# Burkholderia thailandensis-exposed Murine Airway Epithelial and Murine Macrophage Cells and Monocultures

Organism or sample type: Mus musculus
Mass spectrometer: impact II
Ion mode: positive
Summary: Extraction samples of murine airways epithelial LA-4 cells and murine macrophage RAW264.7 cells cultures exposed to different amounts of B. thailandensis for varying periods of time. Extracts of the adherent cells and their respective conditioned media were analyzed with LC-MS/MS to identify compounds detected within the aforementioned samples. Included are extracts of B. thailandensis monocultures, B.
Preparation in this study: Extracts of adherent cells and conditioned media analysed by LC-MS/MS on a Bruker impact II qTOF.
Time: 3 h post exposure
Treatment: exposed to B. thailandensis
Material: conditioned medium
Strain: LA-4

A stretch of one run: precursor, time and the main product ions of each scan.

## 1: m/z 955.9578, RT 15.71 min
525.1794:26 581.2421:293 637.3040:999

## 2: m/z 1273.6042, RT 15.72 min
581.2415:133 637.3041:999 638.3074:335 1273.5985:359

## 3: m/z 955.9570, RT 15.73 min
525.1818:24 581.2423:281 637.3036:999

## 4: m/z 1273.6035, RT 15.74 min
581.2428:171 637.3054:999 638.3091:398 639.3118:81 1273.6013:292

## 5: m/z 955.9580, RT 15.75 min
525.1803:25 581.2429:293 637.3048:999

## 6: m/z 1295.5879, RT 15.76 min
637.3044:87 659.2864:999 660.2901:327 974.9493:45 977.9350:153 1293.5963:77 1295.5840:606

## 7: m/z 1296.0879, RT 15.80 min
637.3062:75 659.2872:999 660.2903:353 975.4600:33 977.9374:205 1293.6003:48

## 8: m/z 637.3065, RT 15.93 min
83.0496:64 133.1017:23 147.1172:251 163.0159:51 175.0159:24 189.1641:33 239.0473:141 260.9928:33 295.1104:51 337.0239:927 393.0868:680 469.1187:114 525.1805:249 581.2429:324 637.3045:999

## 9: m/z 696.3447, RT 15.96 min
147.1182:53 239.0484:29 393.0871:275 525.1793:209 581.2408:398 637.3038:999 659.2864:282

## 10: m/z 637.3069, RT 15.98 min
83.0495:64 133.1024:24 147.1175:257 161.1335:20 163.0166:48 189.1648:40 227.0475:33 239.0477:150 260.9937:30 295.1104:47 337.0247:954 393.0872:639 469.1192:109 525.1808:240 581.2429:294 637.3051:999

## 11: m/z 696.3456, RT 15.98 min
147.1184:51 393.0870:327 525.1828:223 581.2426:422 637.3045:999 659.2864:309

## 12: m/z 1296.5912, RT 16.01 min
659.2864:999 660.2894:385 977.4360:246 1296.5864:603

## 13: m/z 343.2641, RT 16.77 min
79.0544:202 91.0547:371 93.0705:342 105.0706:336 117.0709:247 119.0861:337 121.1020:245 131.0862:400 133.1018:233 135.1176:126 145.1019:255 147.1178:219 159.1174:213 161.1336:179 171.1174:130 173.1334:160 311.2384:171 343.2632:999

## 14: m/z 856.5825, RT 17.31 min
86.0965:185 95.0859:23 109.1014:15 146.9818:715 184.0728:68 651.5336:71 673.5143:276 797.5069:48 856.5790:999

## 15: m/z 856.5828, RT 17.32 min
86.0969:212 95.0858:20 146.9821:779 184.0742:48 651.5336:72 673.5148:259 797.5073:56 856.5795:999

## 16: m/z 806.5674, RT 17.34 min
86.0968:154 184.0735:999 623.5014:63 804.5526:31 806.5649:418

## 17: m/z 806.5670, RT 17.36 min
86.0968:96 184.0738:999 623.5029:46 806.5667:282

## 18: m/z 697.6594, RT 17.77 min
86.0969:32 184.0737:946 360.3240:999

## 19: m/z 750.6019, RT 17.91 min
86.0968:24 184.0738:286 301.1417:113 413.2662:999

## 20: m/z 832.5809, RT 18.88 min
86.0969:185 184.0741:999 341.3069:43 649.5181:93 832.5817:365

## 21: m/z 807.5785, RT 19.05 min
86.0970:37 184.0741:999 749.5074:20 782.5656:23

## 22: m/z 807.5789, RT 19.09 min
86.0966:50 184.0739:999 749.5087:29 782.5663:30

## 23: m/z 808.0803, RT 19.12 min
86.0968:64 184.0740:999

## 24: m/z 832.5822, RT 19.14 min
86.0969:165 184.0741:999 341.3074:49 649.5146:127 832.5807:603

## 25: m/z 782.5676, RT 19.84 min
83.0860:22 86.0969:215 146.9825:999 184.0740:634 577.5200:80 599.5032:59 780.5538:32 782.5662:642

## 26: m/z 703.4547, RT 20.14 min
184.0742:768 703.4532:999

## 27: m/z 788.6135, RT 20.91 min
86.0970:47 184.0742:999 786.5996:127 788.6133:111

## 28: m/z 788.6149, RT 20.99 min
86.0967:38 184.0745:999 786.6002:125 788.6144:110

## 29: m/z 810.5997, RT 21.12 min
86.0974:122 146.9828:476 184.0745:999 605.5544:26 808.5814:127 810.5971:236

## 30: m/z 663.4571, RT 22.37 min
327.0790:35 383.1414:177 439.2040:594 495.2665:904 551.3276:133 607.3902:229 663.4521:999

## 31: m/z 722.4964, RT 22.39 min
439.2046:188 495.2671:708 551.3276:325 663.4521:840 685.4348:999

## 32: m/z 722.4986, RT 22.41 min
146.9823:28 439.2034:219 495.2670:799 551.3303:357 663.4538:845 685.4352:999

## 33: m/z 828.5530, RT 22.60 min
71.0732:20 86.0970:227 95.0871:21 146.9829:762 623.5035:58 645.4844:206 828.5505:999
